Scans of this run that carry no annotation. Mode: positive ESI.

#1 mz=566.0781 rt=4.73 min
96.9617 (5), 158.0170 (8), 170.8155 (5), 197.1269 (5), 238.9927 (10), 242.9303 (7), 250.1763 (6), 254.0164 (12), 266.1421 (5), 284.1015 (8), 299.9113 (8), 304.3810 (7), 307.0291 (6), 309.0201 (7), 312.8419 (9), 327.1245 (8), 337.1534 (6), 339.0842 (100), 339.7421 (8), 340.0812 (23), 340.1971 (5), 347.9906 (9), 393.2195 (6), 438.9846 (6), 470.9547 (7), 486.1141 (7), 488.0644 (5), 563.4033 (6)

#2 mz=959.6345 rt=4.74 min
101.9210 (25), 128.9051 (47), 146.1112 (44), 147.0654 (34), 156.9455 (38), 163.0553 (38), 238.9913 (28), 247.0705 (32), 313.9836 (27), 339.0865 (100), 340.0752 (55), 345.0674 (27), 389.1528 (30), 451.8713 (24), 455.3515 (64), 460.1675 (34), 512.0515 (28), 552.9840 (24), 564.8458 (35), 604.3802 (25), 630.7574 (27), 641.4039 (30), 649.4077 (25), 663.1432 (27), 711.2343 (28), 730.3417 (30), 767.7935 (32), 817.4208 (25)

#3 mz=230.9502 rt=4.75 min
102.9887 (15), 108.0897 (17), 117.0338 (21), 121.0277 (17), 132.0229 (32), 134.0410 (15), 142.9670 (20), 143.0141 (23), 144.0184 (15), 145.0246 (37), 146.0365 (18), 147.0436 (36), 158.0545 (20), 160.0156 (81), 161.0233 (18), 162.0301 (17), 173.0166 (15), 175.0395 (47), 176.0416 (18), 179.8593 (22), 183.0793 (17), 188.0115 (100), 189.0107 (17), 200.0099 (14), 201.0442 (15), 203.0351 (32), 204.0438 (16), 218.0220 (48)

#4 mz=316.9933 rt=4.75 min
119.0527 (6), 132.0214 (7), 143.0147 (6), 145.0296 (7), 147.0444 (5), 159.0412 (6), 160.0159 (21), 172.0181 (4), 175.0386 (57), 176.0418 (8), 188.0114 (43), 201.0478 (4), 203.0337 (72), 204.0361 (6), 215.9987 (4), 216.0410 (5), 218.0187 (15), 229.0515 (4), 231.0290 (100), 232.0345 (8), 233.0453 (15)

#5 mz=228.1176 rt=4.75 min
94.9788 (24), 103.0210 (49), 104.0254 (36), 109.0665 (42), 125.0121 (51), 127.1081 (39), 132.0213 (44), 133.0986 (44), 138.9619 (40), 143.0191 (92), 145.0313 (77), 148.9394 (37), 155.0017 (50), 159.0494 (46), 159.8536 (5), 160.0090 (49), 160.0298 (48), 161.0410 (36), 163.9994 (50), 171.0392 (25), 175.0290 (17), 187.0349 (24), 188.0114 (100), 203.0370 (37), 214.9171 (49), 218.0269 (37), 222.9653 (32)

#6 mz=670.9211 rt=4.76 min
166.0935 (7), 254.0134 (6), 289.0034 (9), 292.9654 (6), 294.9103 (6), 308.7367 (5), 320.9765 (8), 335.8645 (6), 339.0806 (9), 340.0869 (12), 348.7371 (6), 354.3981 (7), 355.0551 (100), 355.9247 (7), 356.0572 (13), 357.0641 (25), 357.0934 (9), 357.4094 (6), 358.0569 (8), 378.8914 (5), 424.5190 (12), 438.0467 (7), 444.8419 (6), 474.9496 (7), 516.1985 (7), 555.9926 (7), 668.8133 (6), 669.3948 (5)

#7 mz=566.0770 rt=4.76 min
135.0043 (5), 136.0771 (7), 149.8248 (5), 166.0935 (7), 190.9227 (6), 211.1755 (5), 250.1799 (21), 254.0179 (14), 254.2577 (5), 255.0104 (7), 256.9943 (6), 270.9559 (5), 272.0381 (5), 295.0607 (8), 317.1477 (5), 325.0148 (5), 334.1196 (5), 338.7632 (5), 339.0855 (100), 340.0866 (27), 341.0944 (6), 341.8693 (4), 387.0981 (5), 406.1702 (5), 421.5063 (7), 523.1765 (5), 563.3748 (23), 564.3880 (5)

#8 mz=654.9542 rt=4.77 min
238.9944 (6), 254.0189 (13), 339.0844 (100), 340.0868 (16)

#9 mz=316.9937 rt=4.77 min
109.0263 (7), 133.0307 (5), 143.0133 (7), 145.0282 (13), 147.0442 (8), 159.0461 (6), 160.0161 (28), 161.0220 (6), 173.0240 (9), 175.0388 (65), 176.0430 (10), 188.0110 (55), 189.0154 (8), 190.0208 (5), 203.0341 (76), 204.0349 (8), 215.0338 (10), 217.0115 (6), 218.0197 (21), 231.0287 (100), 232.0323 (13), 233.0424 (12)

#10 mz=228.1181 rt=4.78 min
95.0861 (18), 104.0234 (24), 105.0470 (22), 105.0674 (24), 113.0028 (20), 118.0034 (23), 119.0122 (23), 119.0500 (21), 127.9848 (21), 132.0229 (26), 136.9865 (19), 145.0295 (48), 145.9837 (22), 146.0053 (27), 147.0437 (24), 152.0083 (20), 159.0419 (24), 160.0164 (32), 160.9931 (21), 162.8825 (22), 172.0454 (23), 173.0231 (20), 175.0411 (70), 188.0110 (100), 189.0234 (29), 203.0316 (72), 217.0444 (19), 226.2523 (19)

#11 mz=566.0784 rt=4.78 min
141.0862 (12), 163.1162 (8), 166.1115 (7), 232.0003 (9), 238.9987 (19), 239.9984 (7), 250.1809 (33), 251.1761 (8), 253.0754 (9), 254.0095 (7), 257.0071 (7), 270.0460 (8), 288.9967 (7), 307.0126 (7), 326.1713 (9), 338.6754 (7), 339.0832 (100), 339.1826 (8), 340.0503 (7), 340.0872 (15), 381.0175 (9), 390.1113 (8), 391.0671 (8), 438.7303 (9), 467.2647 (9), 468.0179 (7), 563.3741 (67), 564.3819 (19)

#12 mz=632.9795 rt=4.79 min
175.0386 (7), 203.0331 (9), 215.0402 (5), 216.0379 (4), 231.0291 (100), 232.0330 (16), 233.0427 (14), 299.0923 (13)

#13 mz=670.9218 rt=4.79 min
102.8596 (8), 124.0860 (10), 227.0765 (6), 249.2653 (11), 253.0820 (9), 277.0145 (7), 280.9804 (7), 296.3033 (6), 302.9800 (6), 307.0223 (6), 312.3354 (9), 324.0256 (6), 329.1473 (7), 339.0832 (14), 354.9907 (10), 355.0593 (100), 355.3508 (7), 356.0591 (13), 356.0984 (8), 357.0543 (19), 374.0763 (6), 375.1163 (7), 478.8531 (7), 481.1205 (6), 497.1289 (8), 505.9093 (6), 522.6264 (8), 550.9270 (7)

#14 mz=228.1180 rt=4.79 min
95.0875 (19), 103.0171 (20), 105.0776 (23), 109.0333 (26), 109.1019 (30), 115.9693 (24), 116.0293 (27), 124.0838 (24), 126.9871 (22), 132.0218 (22), 133.0953 (19), 137.0914 (21), 140.9587 (25), 143.0124 (20), 143.0767 (28), 145.0335 (20), 145.1074 (19), 146.0150 (21), 154.9994 (22), 160.0168 (43), 160.9907 (19), 175.0388 (100), 176.0127 (21), 177.0466 (26), 188.0101 (64), 199.9735 (20), 201.0557 (21), 205.0146 (26)

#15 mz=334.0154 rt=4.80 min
138.9667 (12), 147.0486 (18), 160.0173 (17), 173.0180 (9), 174.9976 (9), 175.0401 (51), 176.0470 (10), 187.1575 (9), 188.0141 (13), 201.0247 (10), 201.0569 (13), 203.0364 (22), 205.0346 (10), 214.0226 (10), 215.0396 (12), 217.0196 (9), 218.0196 (18), 229.0435 (9), 231.0297 (100), 232.0262 (10), 233.0410 (10), 239.0561 (9), 260.9629 (10), 270.9872 (12), 289.0016 (11), 291.9904 (9), 307.0132 (13), 325.0181 (28)

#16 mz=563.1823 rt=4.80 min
146.9810 (7), 218.0624 (6), 226.0191 (8), 250.1854 (14), 251.9087 (6), 254.0193 (15), 255.0297 (11), 258.1573 (9), 270.0429 (6), 270.9857 (6), 272.9682 (6), 278.9191 (7), 280.1337 (7), 284.8973 (7), 289.0172 (6), 301.9758 (7), 313.2084 (6), 331.9770 (7), 333.2111 (6), 338.1703 (9), 339.0828 (100), 340.0878 (18), 347.8052 (6), 424.4334 (7), 429.2683 (7), 442.7292 (6), 545.3726 (7), 556.4531 (6)

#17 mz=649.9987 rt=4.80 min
102.0698 (7), 134.0856 (8), 175.0371 (9), 200.9852 (6), 215.0312 (10), 216.0363 (6), 219.1836 (6), 229.0484 (6), 231.0290 (100), 232.0345 (15), 233.0400 (11), 233.9051 (6), 238.9935 (8), 246.9736 (6), 254.0221 (12), 271.0979 (9), 272.0318 (6), 277.9295 (6), 299.0057 (6), 308.0135 (6), 317.1017 (16), 334.1360 (6), 335.1758 (7), 337.1171 (5), 339.0847 (96), 340.0848 (6), 401.8661 (6), 461.9883 (5)

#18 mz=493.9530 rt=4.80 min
98.0525 (52), 101.9472 (37), 125.0590 (38), 201.1094 (42), 205.0488 (37), 208.9920 (39), 215.0282 (47), 229.0121 (47), 246.1548 (43), 251.1889 (33), 254.8359 (38), 255.0011 (41), 257.0009 (32), 263.1473 (41), 270.9857 (40), 284.1554 (36), 287.9564 (43), 289.0104 (33), 295.0337 (45), 299.0883 (53), 304.1104 (44), 306.9944 (36), 321.2122 (45), 325.0223 (33), 329.0209 (58), 334.9791 (36), 339.0836 (100), 362.0263 (33)

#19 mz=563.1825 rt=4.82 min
107.9717 (7), 118.0271 (8), 166.1755 (7), 171.1536 (6), 200.1871 (7), 250.1761 (15), 250.2002 (10), 250.7439 (6), 254.0117 (7), 255.0217 (7), 285.2631 (6), 288.9220 (7), 335.1352 (6), 336.9886 (6), 337.9173 (7), 339.0304 (6), 339.0851 (100), 339.2430 (7), 340.0867 (11), 392.4061 (6), 402.8794 (8), 410.9409 (7), 417.0070 (6), 429.2724 (6), 435.4095 (7), 560.3134 (7), 561.1852 (9), 561.3738 (8)

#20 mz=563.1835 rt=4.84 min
165.9677 (16), 191.0380 (15), 226.1114 (14), 239.0023 (17), 245.1001 (19), 250.1741 (14), 277.0968 (15), 326.0128 (19), 331.2069 (20), 337.0794 (15), 337.1458 (16), 337.4089 (14), 339.0849 (100), 351.8845 (16), 352.6503 (15), 356.9954 (15), 363.9216 (16), 388.0225 (16), 418.0074 (16), 430.7003 (21), 467.2520 (18), 469.9657 (17), 479.1267 (24), 487.3387 (16), 488.3365 (16), 488.4372 (15), 493.8275 (16), 548.8492 (18)

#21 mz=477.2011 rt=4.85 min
106.9587 (27), 193.0127 (30), 193.0763 (21), 197.0205 (16), 201.1570 (19), 220.1153 (24), 220.2660 (15), 223.1762 (12), 229.2256 (19), 249.1078 (12), 250.1772 (100), 251.1790 (51), 254.0672 (18), 261.1104 (26), 264.9547 (18), 285.0715 (36), 293.9744 (20), 306.1158 (17), 307.0454 (14), 307.9921 (22), 379.1043 (25), 383.1646 (21), 390.8503 (16), 468.8187 (11), 475.2182 (17), 475.3093 (18)

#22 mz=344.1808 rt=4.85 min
111.8863 (8), 146.0244 (6), 156.9529 (14), 160.9904 (11), 172.1079 (9), 173.0858 (27), 180.8642 (20), 183.1815 (13), 184.1904 (13), 184.9177 (20), 207.0254 (14), 219.1008 (15), 222.9384 (14), 240.2316 (100), 240.2912 (6), 240.7697 (7), 241.2357 (13), 241.2609 (14), 242.2403 (13), 243.1193 (7), 243.1628 (4), 246.9232 (9), 263.1178 (13), 300.1419 (9), 305.1555 (15), 323.1371 (15)

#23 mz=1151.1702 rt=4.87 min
150.9232 (54), 187.0580 (44), 216.9264 (37), 250.1694 (37), 339.0748 (40), 343.0702 (47), 347.0779 (44), 363.0758 (47), 381.7327 (32), 507.1219 (100), 508.1370 (43), 525.1316 (31), 527.7802 (31), 538.3951 (31), 634.0007 (39), 687.8160 (35), 745.1699 (32), 760.7727 (41), 791.0073 (33), 798.7396 (47), 830.1708 (32), 843.7015 (37), 862.2612 (41), 925.1959 (33), 976.8334 (39), 997.5314 (28), 1003.9093 (35), 1112.4532 (37)

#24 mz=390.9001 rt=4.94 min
128.1446 (28), 149.0244 (100), 181.0570 (28), 208.0261 (48), 258.9313 (46), 283.8866 (47), 309.0409 (36), 327.1567 (36), 342.0605 (48), 357.0819 (31), 370.8837 (29), 385.1854 (44), 387.8226 (16), 388.1049 (12)

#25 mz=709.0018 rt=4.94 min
135.0991 (87), 226.9442 (78), 241.1775 (74), 250.1676 (65), 300.8907 (91), 342.1084 (70), 343.1510 (56), 357.0819 (72), 358.3053 (61), 363.0527 (78), 372.8718 (54), 386.9099 (56), 407.1372 (81), 410.7111 (56), 462.2187 (63), 486.1839 (61), 486.2805 (56), 502.8512 (70), 509.3165 (67), 537.0838 (52), 545.1999 (78), 565.1812 (70), 587.2186 (59), 612.7822 (78), 624.0717 (59), 625.5641 (70), 650.2256 (59), 660.8026 (100)

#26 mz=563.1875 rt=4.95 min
272.9250 (12), 292.9073 (20), 332.8401 (11), 337.0654 (15), 344.9525 (18), 363.8989 (19), 369.7730 (24), 373.9718 (17), 378.8951 (6), 382.0941 (18), 401.2114 (19), 436.7062 (18), 505.3357 (19), 517.3520 (19), 546.2460 (12), 561.3667 (100)

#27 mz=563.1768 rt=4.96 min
121.9667 (22), 151.0552 (34), 200.0916 (35), 224.0812 (4), 257.0774 (36), 281.0436 (47), 292.9961 (35), 316.0430 (4), 337.1023 (20), 339.0747 (25), 342.1050 (39), 430.3291 (34), 443.1645 (31), 459.1647 (23), 464.7900 (32), 478.6568 (30), 482.1553 (31), 504.7815 (45), 552.8623 (30), 561.3594 (100), 561.5773 (29)

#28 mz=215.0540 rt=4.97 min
137.1076 (38), 157.0877 (63), 168.0719 (41), 169.0745 (100), 170.9950 (27), 196.1055 (39)

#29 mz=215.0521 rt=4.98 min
107.0864 (49), 161.0764 (47), 169.0745 (100), 203.0415 (43)

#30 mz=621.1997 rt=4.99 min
200.8637 (91), 229.1173 (62), 252.0538 (82), 324.3801 (100), 335.8245 (42), 363.2160 (93), 365.1036 (58), 372.1921 (44), 373.7373 (53), 375.6790 (58), 384.0693 (51), 385.1193 (62), 386.1159 (49), 401.0602 (67), 429.3759 (80), 430.8412 (73), 431.1676 (29), 448.5267 (58), 484.5400 (75), 492.4402 (84), 507.8087 (35), 533.1248 (60), 537.0150 (69), 541.1601 (55), 555.1202 (73), 573.1594 (51), 600.9422 (49), 617.2544 (55)

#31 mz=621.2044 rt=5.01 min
214.2640 (57), 261.1169 (76), 267.2079 (100), 285.0951 (69), 304.0613 (78), 313.0072 (73), 321.1154 (59), 388.0735 (78), 392.8163 (84), 399.8532 (92), 403.8629 (59), 416.1825 (49), 416.8892 (67), 436.4609 (67), 450.1507 (57), 462.8565 (55), 475.3008 (63), 479.8546 (61), 481.1590 (55), 490.6748 (67), 513.4842 (80), 532.6007 (53), 545.3718 (59), 551.1224 (53), 557.1286 (59), 576.5796 (73), 607.9684 (63), 616.9524 (59)

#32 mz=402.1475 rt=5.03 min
102.0535 (31), 116.0741 (33), 173.1303 (28), 173.9011 (29), 174.0770 (100), 205.9043 (30), 213.9377 (21), 214.1725 (36), 227.1181 (21), 230.1385 (84), 231.1490 (73), 247.1077 (19), 254.8831 (10), 286.1976 (52), 287.2059 (7), 291.9270 (33), 297.1152 (16), 300.6903 (30), 325.1939 (25), 342.2592 (23), 344.2799 (36)

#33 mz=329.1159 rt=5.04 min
139.8853 (98), 146.0532 (100), 154.0639 (39), 199.1493 (69), 200.9255 (53), 212.2352 (67), 287.1620 (98), 296.9266 (61)

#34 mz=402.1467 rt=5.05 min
116.0699 (43), 119.0825 (46), 128.9547 (37), 133.0091 (30), 161.0157 (37), 174.0704 (61), 179.1021 (45), 209.9740 (16), 214.1184 (38), 217.0171 (35), 230.1373 (100), 240.7420 (5), 245.1127 (46), 253.0658 (24), 259.1204 (24), 278.8623 (49), 283.2666 (24), 286.2052 (52), 287.1960 (35), 309.2019 (40), 327.6537 (62), 335.1462 (49), 342.2552 (43), 343.2727 (54), 343.8630 (38), 363.1172 (19), 368.1140 (32), 371.0525 (33)

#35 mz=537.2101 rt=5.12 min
128.9571 (69), 146.9883 (35), 216.0275 (50), 232.9655 (67), 260.8504 (67), 268.9582 (59), 281.0905 (87), 297.9603 (74), 307.2525 (57), 308.0380 (83), 325.9055 (72), 327.8126 (67), 333.1602 (9), 370.8651 (100), 415.8095 (67), 421.5148 (33), 445.2789 (63), 472.2776 (46), 479.1666 (37), 481.1684 (83), 486.2504 (87), 486.8650 (65), 488.3285 (46), 509.1285 (50), 514.8139 (9)

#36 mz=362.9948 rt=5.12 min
141.0177 (37), 211.0947 (37), 235.1304 (45), 235.7992 (48), 239.0591 (30), 251.1668 (37), 261.1848 (40), 306.3636 (35), 307.0467 (44), 307.0690 (64), 308.0450 (32), 308.0764 (52), 321.0731 (44), 321.1194 (5), 322.0724 (100), 324.2334 (45), 345.0786 (24)

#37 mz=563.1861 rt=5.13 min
223.1319 (100), 268.1363 (87), 279.1552 (87), 314.9507 (74), 318.2761 (13), 333.2038 (44), 356.8831 (87), 389.0705 (95), 399.8657 (38), 413.2000 (69), 436.8275 (67), 447.2003 (82), 502.4704 (13), 550.3945 (90), 559.1088 (64)

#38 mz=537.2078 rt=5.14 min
107.9676 (67), 117.0691 (92), 128.9592 (71), 130.0396 (55), 156.9853 (55), 197.9548 (73), 200.0295 (61), 210.0317 (55), 226.9593 (78), 268.8012 (57), 308.9150 (92), 309.1459 (88), 324.6703 (10), 337.0947 (96), 339.9473 (73), 343.3538 (37), 346.8181 (76), 349.2278 (47), 362.0826 (53), 374.9269 (61), 390.1583 (63), 394.8307 (53), 444.8165 (61), 447.2039 (100), 454.7653 (49), 461.1112 (57), 495.3370 (59), 535.6826 (43)

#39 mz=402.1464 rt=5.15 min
102.0601 (20), 128.0721 (14), 140.9986 (17), 142.0879 (20), 143.0813 (22), 144.0831 (24), 147.0050 (22), 160.0474 (17), 174.0692 (15), 175.0763 (15), 194.0206 (16), 203.0831 (15), 214.0601 (25), 229.1142 (23), 230.1338 (41), 260.0984 (24), 286.0133 (23), 286.2022 (100), 287.2054 (18), 288.2155 (19), 299.2014 (15), 307.0638 (18), 314.1526 (18), 329.1432 (15), 337.0618 (23), 359.2478 (14), 362.1356 (19), 391.1889 (14)

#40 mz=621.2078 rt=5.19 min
146.9398 (32), 155.9671 (44), 168.9399 (34), 213.1090 (23), 214.9320 (37), 258.8994 (30), 259.0083 (18), 267.1299 (34), 284.9642 (25), 305.8131 (23), 323.2626 (20), 329.1650 (25), 331.2083 (27), 346.8701 (33), 378.8720 (28), 378.8992 (21), 389.3372 (23), 398.8988 (21), 436.9643 (25), 457.1538 (16), 483.7472 (22), 489.9523 (29), 525.1176 (23), 535.1210 (30), 563.0826 (34), 573.1298 (16), 604.6558 (21), 619.4028 (100)

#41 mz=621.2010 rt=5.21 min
138.0648 (51), 156.9356 (34), 181.0224 (33), 199.8975 (31), 221.0853 (37), 240.9646 (44), 268.0645 (20), 291.1866 (40), 323.2772 (21), 358.9050 (23), 400.0168 (29), 405.9739 (21), 426.8394 (34), 429.8340 (35), 457.1924 (29), 489.0500 (32), 494.0715 (25), 543.1252 (23), 555.1251 (33), 556.1291 (37), 558.7653 (27), 565.1014 (33), 573.1304 (21), 577.1730 (21), 599.3628 (39), 604.8276 (27), 609.9976 (29), 619.3991 (100)

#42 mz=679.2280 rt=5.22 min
237.0600 (66), 285.9766 (73), 327.9171 (66), 342.2082 (100), 349.1463 (48), 351.1686 (66), 369.9763 (75), 396.8863 (55), 398.2435 (73), 404.8239 (73), 406.9811 (93), 448.8137 (84), 468.1086 (66), 481.7929 (34), 487.0626 (61), 500.0173 (62), 535.2872 (38), 537.4028 (57), 545.3725 (55), 565.1582 (54), 566.1002 (71), 573.9453 (77), 588.7202 (48), 602.0262 (32), 619.2936 (61), 669.4831 (41), 676.1426 (75), 677.2454 (41)

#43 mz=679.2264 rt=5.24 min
102.8695 (62), 131.0060 (63), 136.9352 (82), 191.0354 (72), 227.1002 (78), 247.0953 (67), 261.9635 (62), 361.2575 (93), 368.1827 (55), 369.1686 (57), 372.0422 (73), 375.0195 (65), 404.0990 (100), 404.9396 (53), 409.9049 (88), 427.9705 (58), 429.2767 (60), 447.1829 (75), 453.2132 (70), 473.1814 (57), 483.1695 (55), 519.8585 (78), 539.2031 (58), 549.9457 (53), 581.6614 (58), 623.8630 (82), 674.9160 (55), 679.2195 (60)

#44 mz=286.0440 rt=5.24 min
115.0549 (86), 116.0549 (40), 116.0763 (28), 135.0413 (31), 143.0509 (90), 143.1456 (12), 145.0616 (36), 147.0460 (38), 153.0553 (41), 159.0519 (38), 171.0417 (91), 173.0630 (43), 199.1635 (53), 201.0539 (100), 224.1198 (37), 253.3002 (10), 270.0720 (47)

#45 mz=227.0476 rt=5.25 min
98.9590 (34), 100.9268 (31), 114.9640 (41), 126.9600 (38), 128.9841 (22), 141.0719 (36), 150.9108 (53), 151.0038 (24), 162.0680 (36), 169.0848 (30), 184.0770 (28), 210.1171 (100)

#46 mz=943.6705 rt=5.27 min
107.9636 (31), 161.0841 (25), 219.1482 (32), 333.2037 (24), 365.1305 (30), 379.9695 (20), 383.1145 (19), 403.7034 (16), 427.1344 (100), 428.1426 (14), 429.1122 (29), 429.1411 (26), 437.0604 (24), 444.8002 (22), 501.1974 (20), 537.3856 (30), 541.1789 (30), 580.1366 (20), 595.8597 (21), 599.1728 (15), 601.1962 (22), 605.1213 (14), 623.1082 (20), 673.0359 (34), 688.1606 (28), 698.0743 (27), 706.0636 (29), 875.7556 (29)

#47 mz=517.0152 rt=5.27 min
113.0007 (40), 115.0238 (33), 116.0250 (40), 129.9921 (41), 144.0185 (40), 152.0599 (36), 154.9275 (39), 163.0477 (40), 181.0653 (48), 236.1538 (52), 241.0449 (33), 263.1763 (42), 270.2686 (46), 273.0470 (36), 275.1163 (39), 291.0712 (33), 294.0297 (39), 301.1051 (53), 308.0309 (35), 315.0320 (45), 317.1267 (39), 320.1714 (44), 348.8526 (41), 363.1593 (34), 371.2330 (56), 401.2079 (100), 433.1875 (35), 437.1852 (36)

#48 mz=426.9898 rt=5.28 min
123.1146 (12), 137.1287 (39), 158.9943 (39), 170.8858 (27), 170.9964 (30), 185.0235 (13), 185.8095 (100), 198.1819 (28), 203.0162 (23), 203.0388 (27), 221.0557 (22), 225.1462 (69), 233.0354 (26), 245.0444 (32), 261.7802 (8), 263.0440 (19), 264.0683 (22), 300.8497 (34), 312.9724 (33), 323.2307 (36), 331.7993 (36), 343.1183 (25), 349.3286 (22), 383.1107 (36), 384.1047 (14), 391.0753 (20), 398.0847 (25), 406.3069 (28)

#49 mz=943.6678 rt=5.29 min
128.9571 (14), 132.9932 (13), 226.9625 (10), 227.1965 (9), 231.0677 (9), 233.9173 (9), 245.1223 (12), 263.0520 (21), 265.0880 (14), 281.0671 (9), 313.0499 (13), 351.7022 (9), 385.1938 (9), 385.9089 (11), 395.1041 (15), 396.1096 (21), 427.1364 (100), 428.1397 (28), 429.1369 (11), 430.8539 (8), 448.8432 (13), 502.0712 (9), 537.3961 (17), 538.3995 (9), 539.2177 (9), 568.8881 (11), 590.6583 (11), 619.8981 (11)

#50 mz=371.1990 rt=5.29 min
95.0817 (20), 109.0998 (15), 124.1192 (13), 129.0566 (15), 143.9995 (21), 151.1458 (14), 194.1012 (17), 210.9011 (16), 212.0936 (6), 215.8871 (13), 241.9512 (17), 249.0726 (17), 256.2389 (5), 266.9936 (11), 268.2639 (100), 269.2610 (31), 270.2752 (12), 270.3079 (10), 299.9976 (16), 326.1427 (11), 343.1809 (18)

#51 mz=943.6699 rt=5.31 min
123.9397 (27), 205.0402 (18), 226.9595 (18), 236.9650 (16), 263.0575 (24), 264.9486 (17), 286.0952 (17), 353.0433 (15), 363.0834 (17), 373.3066 (20), 384.1202 (17), 393.3100 (20), 395.1122 (18), 421.4167 (21), 427.1355 (100), 428.1435 (38), 430.2673 (17), 521.0576 (16), 537.3957 (52), 538.6677 (19), 544.1739 (16), 639.1679 (20), 655.2791 (16), 668.7571 (15), 679.7701 (19), 714.3057 (15), 758.7650 (21), 803.9907 (16)

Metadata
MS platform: maXis
Material: natural product library compound MLS001141399
Method: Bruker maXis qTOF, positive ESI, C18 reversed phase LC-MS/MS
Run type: standard
Project: NIH Natural Products Library
